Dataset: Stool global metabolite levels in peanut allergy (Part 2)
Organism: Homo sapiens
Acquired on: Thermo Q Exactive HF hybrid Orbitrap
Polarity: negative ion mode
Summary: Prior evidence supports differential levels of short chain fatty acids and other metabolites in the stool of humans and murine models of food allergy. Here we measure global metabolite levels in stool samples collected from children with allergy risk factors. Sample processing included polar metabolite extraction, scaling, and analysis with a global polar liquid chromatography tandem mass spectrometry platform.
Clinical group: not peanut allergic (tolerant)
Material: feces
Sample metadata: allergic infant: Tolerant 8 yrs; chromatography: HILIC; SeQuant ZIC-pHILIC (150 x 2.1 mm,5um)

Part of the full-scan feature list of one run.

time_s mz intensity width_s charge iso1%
377 136.0806 5.5e4 9 - -
377 100.0396 5.1e4 7 - -
377 211.0608 5.1e4 28 - -
378 227.1286 3.2e5 28 1 14
378 221.0927 2.1e5 20 1 17
378 288.1565 1.5e5 73 - -
378 88.0476 1.4e5 16 - -
378 115.0757 1.2e5 11 - -
378 124.0068 1.1e5 12 - -
378 275.0774 1.0e5 25 - -
378 372.2141 9.0e4 32 - -
378 183.0406 8.8e4 14 - -
378 158.0455 8.7e4 28 - -
378 315.1672 7.7e4 30 - -
378 166.0501 6.5e4 14 - -
378 141.0548 5.3e4 19 - -
378 127.0393 5.2e4 9 - -
378 294.0441 5.2e4 11 - -
378 171.1021 5.2e4 16 - -
378 322.1410 5.1e4 13 - -
378 189.0767 4.5e4 14 - -
378 158.0897 4.3e4 11 - -
380 155.0456 2.2e5 13 - -
380 156.0295 5.7e4 11 - -
380 125.0002 5.0e4 6 - -
380 257.1870 4.8e4 10 - -
380 110.9567 4.6e4 7 - -
381 281.0989 1.8e5 25 - -
381 174.0552 1.5e5 15 - -
381 139.0064 1.3e5 16 - -
381 437.2134 1.3e5 16 - -
381 315.1272 9.5e4 15 - -
381 159.0294 5.7e4 14 - -
381 114.9355 5.1e4 5 - -
381 124.0063 4.6e4 14 - -
382 117.0549 2.5e5 18 - -
382 243.0808 1.7e5 23 - -
382 157.1228 1.2e5 18 - -
382 183.0654 1.0e5 24 - -
382 110.9571 8.8e4 11 - -
